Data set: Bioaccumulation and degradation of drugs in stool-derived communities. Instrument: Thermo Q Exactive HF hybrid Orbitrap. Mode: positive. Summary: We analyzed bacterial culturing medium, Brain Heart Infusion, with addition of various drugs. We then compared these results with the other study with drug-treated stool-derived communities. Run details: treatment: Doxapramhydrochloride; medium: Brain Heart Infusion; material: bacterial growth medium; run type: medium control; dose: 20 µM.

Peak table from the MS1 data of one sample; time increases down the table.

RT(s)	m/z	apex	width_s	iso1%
97	374.1744	9.2e5	4	-
97	113.1076	9.0e5	8	-
97	623.3401	8.4e5	7	25
97	155.1179	7.4e5	7	-
97	239.1754	7.2e5	14	-
97	136.5075	7.1e5	2	-
97	228.1343	7.1e5	7	-
97	288.1917	6.7e5	5	-
97	88.0761	5.9e5	12	-
97	135.6183	5.9e5	2	-
97	230.1401	5.1e5	30	-
97	204.0867	4.8e5	9	-
97	345.2133	4.6e5	4	-
97	176.1070	3.3e5	6	-
97	463.2414	2.0e6	4	32
97	165.1023	1.6e6	6	-
97	570.3136	1.4e6	4	25
97	338.0798	1.3e6	7	-
97	417.0956	9.2e5	4	19
97	343.0588	8.9e5	7	-
97	271.1655	8.5e5	6	-
97	250.1287	6.6e5	5	-
97	439.2553	6.6e5	8	33
97	188.1645	6.1e5	4	-
97	350.1691	4.9e5	7	-
97	215.9955	4.3e5	5	-
97	449.2757	4.1e5	3	-
97	244.1182	3.8e5	8	-
97	236.1645	3.6e5	6	-
97	385.1833	3.5e5	3	-
98	119.0354	8.2e5	9	-
98	539.1801	8.0e5	3	26
98	384.0853	5.6e5	7	-
98	117.0660	5.5e5	4	-
98	536.3080	4.4e5	5	-
98	379.1066	3.9e5	7	-
98	277.0133	1.1e6	5	-
98	227.1502	1.1e6	6	-
98	199.1886	1.1e6	95	-
98	284.1606	1.0e6	5	-
98	171.1492	9.2e5	85	-
98	364.2231	6.7e5	3	-
98	60.7828	6.2e5	4	-
98	116.1072	6.2e5	9	-
98	60.7838	4.6e5	4	-
98	380.2416	3.5e5	7	-
99	195.1129	1.9e6	4	11
99	507.2430	1.1e6	3	-
99	315.1451	1.0e6	7	-
99	179.1179	8.9e5	12	-
99	158.0926	6.6e5	4	-
99	287.0696	4.9e5	4	-
99	538.3235	4.4e5	4	-
99	315.1705	3.8e5	6	-
99	329.0054	3.3e5	42	-
99	222.1125	4.2e6	6	14
99	354.1344	3.0e6	4	15
99	428.2144	1.1e6	3	22
99	171.1129	8.1e5	6	-
99	340.1691	7.6e5	3	35
99	360.2130	7.1e5	6	-
99	115.0868	6.8e5	5	-
99	253.1548	5.8e5	6	-
99	154.1057	5.5e5	8	-
99	376.1867	5.2e5	7	-
99	135.6184	5.2e5	2	-
99	138.0686	4.5e5	5	-
99	244.1308	3.8e5	6	-
100	169.0609	2.5e6	4	-
100	136.0696	9.5e5	7	-
100	285.1441	7.3e5	4	-
100	265.1173	5.4e5	7	-
100	457.2657	5.2e5	9	-
100	103.0546	5.1e5	6	-
100	99.0556	5.0e5	5	-
100	216.1020	3.7e5	5	-
100	352.1732	3.4e5	4	-
100	241.0618	9.5e5	3	-
100	97.0764	2.6e6	6	-
100	379.1727	2.3e6	2	15
100	258.1350	1.3e6	2	-
100	264.1377	7.1e5	5	-
100	541.1231	6.0e5	3	-
101	159.0278	4.7e6	3	-
101	273.0845	3.4e6	3	12
101	155.0816	2.9e6	5	8
101	340.0228	7.1e5	4	-
101	281.0333	6.9e5	4	-
101	189.1136	6.3e5	6	-
101	89.0601	5.9e5	57	-
101	415.1977	5.5e5	3	-
101	260.1857	4.4e5	6	-
101	484.0765	3.8e5	2	-
101	147.1129	3.6e5	6	-
101	207.1128	3.3e5	8	-
101	111.0556	3.1e6	17	11
101	229.1183	2.1e6	8	-
101	192.1595	1.3e6	6	-
101	236.9706	1.2e6	4	-
101	175.0018	1.2e6	3	-
